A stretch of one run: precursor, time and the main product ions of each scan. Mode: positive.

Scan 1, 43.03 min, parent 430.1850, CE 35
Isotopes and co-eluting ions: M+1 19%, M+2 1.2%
326.1679:100

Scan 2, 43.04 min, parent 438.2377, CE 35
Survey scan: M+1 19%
146.9500:10 204.0372:100 218.0840:11 274.2379:7 275.1630:9 292.3034:64 318.3020:5 420.3362:18 421.3575:38

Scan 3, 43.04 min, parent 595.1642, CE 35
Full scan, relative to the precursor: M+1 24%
287.1368:100 432.7154:15 433.3344:15 449.0008:39 505.2021:4 552.5328:9 559.3210:4 576.3245:14 577.2836:24

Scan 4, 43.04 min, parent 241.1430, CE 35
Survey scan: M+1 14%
109.9737:9 131.1007:24 135.9386:12 137.1024:9 137.9586:25 139.1474:9 164.1601:29 168.1094:9 178.0638:29 179.1896:10 180.1964:30 182.9671:8 196.1549:53 198.2014:11 200.1374:10 210.1388:9 214.0769:20 224.1307:100

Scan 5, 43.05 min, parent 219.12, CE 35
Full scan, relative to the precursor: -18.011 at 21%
183.0484:9 200.9291:100

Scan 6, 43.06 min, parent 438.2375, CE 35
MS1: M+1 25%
146.9485:7 204.1543:100 218.1697:11 274.2557:11 292.3175:84 318.2020:8 420.4264:35 421.3784:44

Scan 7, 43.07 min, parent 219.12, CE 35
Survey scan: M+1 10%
183.0399:9 200.9257:100

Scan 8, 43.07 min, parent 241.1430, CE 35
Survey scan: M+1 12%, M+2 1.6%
110.1425:9 137.0735:32 137.9907:68 139.8560:13 146.1588:24 153.0623:22 154.0593:23 160.0765:11 161.8606:13 164.0018:59 166.1843:11 168.0195:22 180.0441:34 188.1021:13 195.9923:73 197.7929:30 206.0939:75 224.1151:100

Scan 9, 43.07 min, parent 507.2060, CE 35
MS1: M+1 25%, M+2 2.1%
202.9677:14 254.3108:12 293.2029:8 310.0624:8 311.3011:68 329.2225:9 347.0929:53 349.1757:6 437.0321:7 443.3148:10 445.1091:10 449.3318:8 455.2543:10 460.9632:5 472.5668:35 473.3263:50 491.0764:100 499.9547:17

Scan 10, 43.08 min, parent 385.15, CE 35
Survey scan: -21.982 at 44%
223.1024:13 276.8746:9 295.1483:62 307.1860:5 325.1332:21 349.1812:13 367.2427:100 368.1825:8

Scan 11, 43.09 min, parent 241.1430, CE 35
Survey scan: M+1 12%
138.0172:37 138.9984:8 139.9130:13 153.0528:31 153.8939:25 160.1405:53 162.1862:15 178.1013:45 179.9431:18 182.0309:27 196.1655:31 197.9621:16 201.2493:12 206.1332:17 211.1649:11 214.0901:22 224.1560:100 225.1441:9

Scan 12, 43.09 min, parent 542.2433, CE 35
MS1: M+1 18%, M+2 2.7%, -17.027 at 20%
347.3052:8 364.2910:7 381.2538:8 382.3853:17 383.2469:5 417.2530:4 430.0700:8 490.8070:16 508.8112:100 509.5685:7 512.8768:12 526.1813:87 527.0632:9 535.5654:7

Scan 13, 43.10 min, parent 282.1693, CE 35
122.9600:12 166.0755:7 208.2100:7 209.9824:6 216.0608:15 223.1963:8 236.0836:19 238.1737:24 238.9590:10 246.0235:8 246.9638:28 251.0506:10 252.1090:6 253.9882:7 264.2230:100 265.2472:14 269.7898:9 273.1778:87

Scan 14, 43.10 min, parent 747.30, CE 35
320.0688:7 385.2451:71 483.8912:9 496.1874:16 505.2167:8 520.7919:12 529.1119:9 565.7950:14 567.2106:8 581.2394:10 585.4973:22 586.4297:11 645.8354:10 685.0679:13 705.5762:21 711.3499:23 729.3787:100 737.0065:17

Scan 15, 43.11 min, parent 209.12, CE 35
120.9585:14 131.0667:51 145.0607:8 147.0903:5 149.0113:18 153.0574:5 163.1057:18 164.9900:12 191.0379:100

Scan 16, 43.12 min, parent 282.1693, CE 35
127.0551:9 149.1783:11 185.9261:9 191.2297:21 201.0474:79 209.8542:11 220.1177:8 225.8416:9 236.0531:28 241.2020:11 246.2972:12 247.1855:9 252.0567:10 254.1993:11 264.1637:62 265.1000:17 270.2213:11 273.0531:100

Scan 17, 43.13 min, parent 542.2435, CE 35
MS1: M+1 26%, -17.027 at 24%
247.2741:12 309.3824:14 382.2156:8 383.2806:14 424.4507:9 428.4007:8 431.1516:11 435.3195:14 467.3254:21 484.0067:21 485.3613:9 496.2785:9 499.1559:14 508.0258:8 508.9098:35 526.1195:100 527.3932:32 535.0185:9

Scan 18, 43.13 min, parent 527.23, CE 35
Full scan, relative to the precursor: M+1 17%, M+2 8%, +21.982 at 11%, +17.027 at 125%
296.0704:7 345.8848:6 363.0525:8 365.1847:27 384.1804:15 421.3319:7 437.4696:16 446.3443:9 450.3492:8 465.3864:7 467.9145:15 473.0817:9 478.3400:19 483.3086:49 499.5951:8 509.3730:100 515.2834:8 518.0596:21

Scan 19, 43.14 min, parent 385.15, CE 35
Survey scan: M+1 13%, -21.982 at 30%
223.1638:13 295.1658:58 325.1206:8 349.1063:9 367.1226:100

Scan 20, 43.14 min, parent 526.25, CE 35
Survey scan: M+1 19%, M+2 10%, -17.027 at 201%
185.0115:10 319.3557:10 328.9189:31 332.3947:8 364.2155:35 410.3656:21 413.3386:8 416.4684:7 437.1118:10 444.8881:30 452.1533:9 455.2815:26 466.3541:9 490.2390:24 491.3354:100 507.5749:4 508.3410:85 509.1893:10

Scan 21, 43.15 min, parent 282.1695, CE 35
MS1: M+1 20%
149.1200:13 190.8619:22 200.8644:37 204.2507:9 204.9517:12 223.0620:16 224.2457:10 235.2798:10 236.0011:40 237.2594:15 238.1092:15 245.9250:13 247.2789:11 249.9677:8 251.9842:9 254.2132:22 264.1128:100 265.2324:34

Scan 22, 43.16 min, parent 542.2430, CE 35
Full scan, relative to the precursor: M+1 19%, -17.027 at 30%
184.2221:14 218.2536:14 257.1633:16 274.3030:13 300.1015:17 314.1868:14 382.2932:14 440.1075:19 443.2205:17 454.3832:22 455.1525:20 485.1620:34 487.5709:18 498.6612:23 508.3442:55 509.1797:27 526.2213:100 526.9525:13

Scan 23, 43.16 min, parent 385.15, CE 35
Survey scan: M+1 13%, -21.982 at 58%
222.9697:7 276.9141:28 291.0823:5 295.1997:71 307.2115:10 324.8881:36 349.0995:19 367.0420:100 368.2470:10

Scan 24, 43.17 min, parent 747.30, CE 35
367.3420:9 385.2414:100 507.2289:6 552.9349:8 567.5361:6 568.4411:6 585.2034:42 599.8253:5 657.1269:10 687.4435:10 693.0104:6 703.4407:11 711.3522:5 716.8032:4 719.5392:7 728.8463:69 729.5587:12

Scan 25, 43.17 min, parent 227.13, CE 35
167.0692:4 191.0201:35 209.0476:100

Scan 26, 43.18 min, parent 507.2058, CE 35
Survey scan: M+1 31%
201.0500:4 290.8401:15 309.0757:27 327.1126:13 345.1421:44 417.1267:5 453.2786:14 471.0190:25 489.1320:100

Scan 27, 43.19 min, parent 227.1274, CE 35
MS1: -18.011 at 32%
84.9633:5 191.0378:47 209.0889:100

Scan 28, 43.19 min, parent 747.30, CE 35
373.3090:5 385.3130:100 415.1904:5 420.4798:4 525.0211:6 529.3930:4 574.7063:5 585.3091:12 593.3348:11 599.5458:6 638.2473:17 658.7237:4 685.4102:11 728.6370:14 729.3826:31

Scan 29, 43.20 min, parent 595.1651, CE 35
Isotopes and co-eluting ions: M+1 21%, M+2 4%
287.1861:52 288.1700:60 350.2335:9 369.8243:12 413.2058:13 416.2656:9 432.9427:14 433.7617:25 434.5148:28 449.9315:12 458.3220:9 505.0981:9 553.3942:9 570.8090:17 577.3288:33 578.3127:100 580.3690:10 580.9838:10

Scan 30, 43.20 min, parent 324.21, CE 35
268.1310:100

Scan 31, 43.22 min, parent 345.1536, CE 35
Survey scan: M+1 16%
165.0062:22 182.9964:100 200.9680:28 277.9893:8 278.7756:35 291.0563:43 309.1292:32 326.3945:7 327.0868:56

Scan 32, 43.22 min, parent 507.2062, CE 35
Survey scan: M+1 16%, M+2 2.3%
291.0841:14 309.1873:20 327.0327:15 345.0881:37 403.4803:4 434.8091:5 441.1974:8 453.3116:12 471.0054:15 489.2326:100

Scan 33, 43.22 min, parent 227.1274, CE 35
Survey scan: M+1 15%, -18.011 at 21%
84.8912:4 167.0828:4 191.0702:40 209.0726:100

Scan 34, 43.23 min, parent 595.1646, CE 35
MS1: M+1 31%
287.0825:100 288.2098:43 416.2778:7 433.2072:19 448.9233:13 449.9598:33 469.3303:10 475.9806:15 506.0956:7 507.5660:6 512.3851:7 515.2940:11 521.0237:9 558.8499:8 559.7508:8 560.8008:8 577.2763:57 578.3798:71

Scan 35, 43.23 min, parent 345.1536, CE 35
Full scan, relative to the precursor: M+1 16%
165.0152:9 166.0614:13 182.8784:39 183.9722:77 200.8620:17 201.9529:31 291.9652:38 300.0620:6 300.8563:5 309.9844:37 315.0449:6 328.2274:100 329.2795:7

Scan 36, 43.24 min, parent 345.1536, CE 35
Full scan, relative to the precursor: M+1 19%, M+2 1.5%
126.9944:4 165.0197:25 183.0110:100 201.0090:31 278.7650:29 291.0618:39 309.1098:29 327.0424:53

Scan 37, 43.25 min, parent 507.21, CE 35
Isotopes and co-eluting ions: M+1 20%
309.0349:16 327.1938:14 345.0764:26 441.2670:4 453.2497:9 471.2928:11 489.2350:100

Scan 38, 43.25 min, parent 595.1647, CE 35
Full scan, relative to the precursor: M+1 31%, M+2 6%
270.8570:10 272.0205:11 287.1156:100 288.1414:83 328.3519:9 330.2410:11 333.3607:9 416.0022:14 426.0797:14 434.0729:23 450.0914:33 505.8803:17 522.6082:9 552.5700:17 559.2284:9 560.3187:11 577.2746:36 578.1875:55

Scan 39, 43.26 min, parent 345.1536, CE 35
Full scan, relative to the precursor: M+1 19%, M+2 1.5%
166.1063:6 182.9873:51 184.0053:81 200.7840:6 201.9621:16 256.1758:4 278.8028:10 279.7077:23 286.1373:8 292.0056:40 297.9619:4 309.9634:28 328.1967:100

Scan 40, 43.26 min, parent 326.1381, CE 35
149.1743:5 151.0579:39 176.1401:32 178.0379:100 268.7996:10 272.2358:4 277.1962:22 279.2333:8 289.9503:7 308.3770:7 309.2095:23 311.2035:10

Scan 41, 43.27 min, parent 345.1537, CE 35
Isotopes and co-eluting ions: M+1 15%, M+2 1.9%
137.0846:4 155.0384:5 164.9323:22 182.9505:100 200.8762:21 278.0750:6 278.7212:22 290.9846:36 308.9527:34 327.0303:56

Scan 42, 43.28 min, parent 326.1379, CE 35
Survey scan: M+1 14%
151.1053:34 176.0563:31 178.1352:100 269.2237:24 270.2237:10 277.1374:21 283.1583:5 289.8558:10 308.1511:10 309.1600:25 311.2700:8

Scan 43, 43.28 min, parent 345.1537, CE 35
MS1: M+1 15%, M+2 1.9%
164.9858:22 165.9741:21 182.8587:54 183.9816:85 200.9168:10 201.9311:22 267.8442:6 281.2823:5 292.2174:40 309.3235:6 310.0539:53 328.0557:100 328.9905:6

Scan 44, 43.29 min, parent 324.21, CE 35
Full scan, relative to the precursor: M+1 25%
268.1505:100 306.1834:5

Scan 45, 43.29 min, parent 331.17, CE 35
108.9989:4 122.9870:16 126.9226:4 132.9938:8 150.8512:22 168.9286:43 187.2274:7 247.1550:5 271.1140:5 277.0771:4 285.2131:9 295.1582:14 313.0726:100 314.0278:11

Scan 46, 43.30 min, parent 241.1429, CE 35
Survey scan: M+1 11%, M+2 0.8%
109.0505:8 135.0032:10 137.0681:84 138.9676:18 149.0048:9 153.0676:27 159.0294:20 163.0196:26 165.0173:23 167.0358:25 177.1210:42 179.0886:52 181.0658:7 187.1042:9 195.0945:61 197.0441:22 205.0902:53 223.0864:100

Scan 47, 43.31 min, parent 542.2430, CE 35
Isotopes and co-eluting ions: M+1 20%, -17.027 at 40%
262.1758:5 328.2090:4 380.2803:8 381.4224:5 396.9011:7 401.2050:7 453.3826:6 458.4130:12 478.1804:5 489.3156:5 495.5791:8 496.2327:4 498.2962:4 506.8664:31 523.4689:19 524.3792:100 525.3134:12

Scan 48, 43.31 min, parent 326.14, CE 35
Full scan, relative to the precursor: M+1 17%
149.0558:7 151.0130:37 176.0896:44 178.0360:100 188.1268:6 269.3042:29 270.3304:5 277.1770:20 279.0602:7 289.9485:12 308.1208:8 309.2577:36 310.2631:5 311.1876:15

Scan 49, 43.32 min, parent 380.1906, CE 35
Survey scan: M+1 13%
291.1310:15 346.0756:100 363.1767:14 363.8431:6 371.6838:13

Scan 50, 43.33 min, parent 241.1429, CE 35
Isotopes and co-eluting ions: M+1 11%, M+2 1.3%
109.0761:6 134.9430:7 137.0398:76 138.9301:16 149.0024:9 153.0655:28 159.0823:16 163.0895:27 164.9868:22 167.0660:25 177.0934:44 179.0941:54 181.0771:8 187.0658:8 195.0407:50 196.9717:26 205.1051:60 223.0101:100

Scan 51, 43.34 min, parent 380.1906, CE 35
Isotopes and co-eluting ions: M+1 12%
345.1362:100 362.1070:5 362.8647:6

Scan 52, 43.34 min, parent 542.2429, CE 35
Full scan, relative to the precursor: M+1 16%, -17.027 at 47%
330.3848:7 332.0720:9 345.0785:7 377.2692:8 416.1896:9 425.1010:8 427.2081:6 434.2596:18 441.1954:10 468.2278:6 470.7173:13 489.3336:10 506.5915:38 507.5447:8 511.2265:6 519.7292:8 524.2117:100 527.4664:9

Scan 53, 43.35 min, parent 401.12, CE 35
135.9202:8 198.1782:21 199.0679:6 233.0131:6 235.0717:7 268.2315:26 269.1216:5 269.9781:6 299.1306:7 310.8364:6 327.1958:6 355.1055:7 365.1938:11 371.2550:7 382.3012:45 383.2039:100 384.1499:5 391.1232:9

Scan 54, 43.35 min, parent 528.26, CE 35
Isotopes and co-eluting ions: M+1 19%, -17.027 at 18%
165.9616:19 331.1647:15 348.3409:7 366.1334:26 381.1454:16 388.1736:10 439.1225:13 465.4927:15 468.2355:12 469.2739:13 474.8925:31 484.1910:12 492.0759:7 493.0510:69 495.4779:14 510.2430:100 511.2139:37 519.2390:13

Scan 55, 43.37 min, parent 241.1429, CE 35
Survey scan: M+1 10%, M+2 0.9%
108.9798:8 135.0355:8 136.9634:68 138.9618:13 153.0403:30 157.0572:7 159.0889:15 163.0504:24 165.0867:22 167.1059:28 177.0371:41 179.0637:42 181.0891:11 187.1416:9 194.9819:55 197.0982:26 205.0861:56 223.0668:100

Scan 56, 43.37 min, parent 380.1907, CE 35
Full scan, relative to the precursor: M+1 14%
200.8591:4 345.0860:100 362.1559:6

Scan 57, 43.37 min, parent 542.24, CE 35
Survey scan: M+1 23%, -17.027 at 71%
292.1270:7 345.2891:6 362.3568:8 392.1129:12 422.3435:9 452.0170:12 453.5563:7 482.1569:8 483.4036:5 488.2755:9 498.3466:7 506.4066:6 507.2990:13 519.3815:8 523.8113:12 524.4337:100 525.3876:12 533.0225:8

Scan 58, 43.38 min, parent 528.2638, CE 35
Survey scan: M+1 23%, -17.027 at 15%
166.0768:17 279.2785:21 312.7587:19 331.2112:21 349.7372:20 365.9066:52 381.0382:26 408.3062:41 409.4401:25 438.4166:19 439.2286:48 444.7524:32 456.8205:59 474.5505:55 475.5261:48 492.8873:70 510.3495:100 511.1937:41

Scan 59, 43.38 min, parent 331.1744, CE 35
123.0488:7 133.0401:5 144.8338:9 150.9110:22 169.0320:33 187.0064:13 247.1297:4 255.2306:5 277.3059:7 287.2325:4 295.1806:7 313.2088:100 314.1741:6

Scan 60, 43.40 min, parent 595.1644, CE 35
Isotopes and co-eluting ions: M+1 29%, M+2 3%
287.0940:100 449.0552:27 577.3672:5

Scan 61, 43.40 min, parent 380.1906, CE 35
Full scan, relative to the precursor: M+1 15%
345.1609:100 362.8830:8

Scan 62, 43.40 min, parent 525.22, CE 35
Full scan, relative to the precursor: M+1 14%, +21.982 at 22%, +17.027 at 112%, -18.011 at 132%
273.2074:13 285.0815:11 363.2123:50 429.2889:70 479.4691:13 488.3885:40 489.3441:14 507.2813:100 507.9528:15 515.7652:28

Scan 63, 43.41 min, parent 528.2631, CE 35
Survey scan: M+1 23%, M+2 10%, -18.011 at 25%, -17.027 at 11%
166.2120:15 331.1014:14 344.9951:12 348.0878:13 366.3651:16 367.1896:24 381.3582:40 444.2770:14 451.3956:12 469.1691:12 473.7419:16 474.9251:51 484.3332:11 492.1709:29 493.1275:44 496.1733:30 510.3937:100 516.8509:20

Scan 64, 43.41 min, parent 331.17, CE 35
96.9368:5 123.0248:12 133.0440:10 144.8428:13 151.0010:14 169.0021:39 186.9895:12 211.1476:4 253.0820:7 277.2527:10 285.0659:8 295.1430:22 301.0709:4 313.1037:100 314.2841:7

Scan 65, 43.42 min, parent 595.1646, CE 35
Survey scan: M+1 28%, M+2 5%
287.1160:100 432.3857:6 433.1902:8 449.0281:33 504.3936:6 511.3342:4 558.7303:5 576.5848:9 577.2793:10

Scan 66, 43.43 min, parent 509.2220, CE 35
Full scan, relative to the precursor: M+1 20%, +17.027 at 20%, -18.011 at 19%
311.2631:100 329.0564:21 346.2868:6 347.1184:51 418.7792:9 447.2830:4 455.3262:23 473.4180:13 490.4355:27 491.2001:88 492.3554:9

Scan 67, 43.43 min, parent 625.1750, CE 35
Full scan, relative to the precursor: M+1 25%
317.1107:100 416.2870:4 444.3748:5 463.4039:6 479.0904:13 495.5155:4 543.8306:10 565.4805:5 588.0554:6 606.3718:27 607.4216:24

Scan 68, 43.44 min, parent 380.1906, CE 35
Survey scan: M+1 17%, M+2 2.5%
291.1939:30 335.1484:6 345.2473:16 346.2272:100 360.4312:4 363.3081:23 364.1015:8

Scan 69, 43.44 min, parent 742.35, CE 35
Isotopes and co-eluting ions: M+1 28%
481.3380:44 519.1481:35 523.5808:39 530.2672:61 557.2949:71 561.4240:48 580.3487:50 596.8351:44 602.3867:27 626.3719:30 651.8618:27 668.8848:37 669.6378:62 705.9749:35 715.7385:36 724.4335:100 727.9247:41 732.6584:35

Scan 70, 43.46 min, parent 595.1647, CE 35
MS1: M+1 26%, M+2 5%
287.1557:100 449.2028:35 511.5274:5 533.2884:4 576.3347:16 577.4203:30

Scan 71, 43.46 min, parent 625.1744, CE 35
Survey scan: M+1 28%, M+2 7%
257.0943:7 317.1127:100 479.0585:43 481.2453:6 575.9526:4 580.4035:5 589.4404:6 606.3551:16 607.3571:23

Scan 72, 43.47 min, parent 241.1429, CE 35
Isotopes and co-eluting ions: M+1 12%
142.1102:10 153.9669:20 157.9724:11 160.0869:9 163.9024:11 165.1423:10 167.0660:9 167.8048:24 179.8825:27 187.9752:15 196.0503:44 197.0972:14 198.0231:11 206.1598:77 210.0201:9 213.9875:36 224.2120:100 225.0998:26

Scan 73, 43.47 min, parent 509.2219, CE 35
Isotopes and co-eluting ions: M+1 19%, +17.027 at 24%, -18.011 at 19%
185.0513:5 311.2448:83 329.2643:18 347.0284:60 365.0213:9 433.4285:5 449.1763:6 450.5060:9 455.0986:14 463.2084:9 464.6741:5 472.9611:26 481.5776:13 490.4304:20 491.2379:100 492.2928:8 500.2523:4

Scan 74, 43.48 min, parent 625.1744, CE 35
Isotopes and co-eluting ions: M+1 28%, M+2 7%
317.1042:100 318.2664:80 387.9149:13 416.8415:16 433.4835:6 446.3416:13 461.2188:7 462.3237:13 478.9551:36 479.9975:15 505.9398:6 507.9866:7 565.7801:16 577.0660:6 582.6050:7 589.7672:11 607.3887:31 608.3392:30

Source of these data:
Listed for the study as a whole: food metagenome, blank sample
Mass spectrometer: LTQ-FT (Thermo Fisher Scientific)
Sample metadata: organism: food metagenome; food: Honey
Study: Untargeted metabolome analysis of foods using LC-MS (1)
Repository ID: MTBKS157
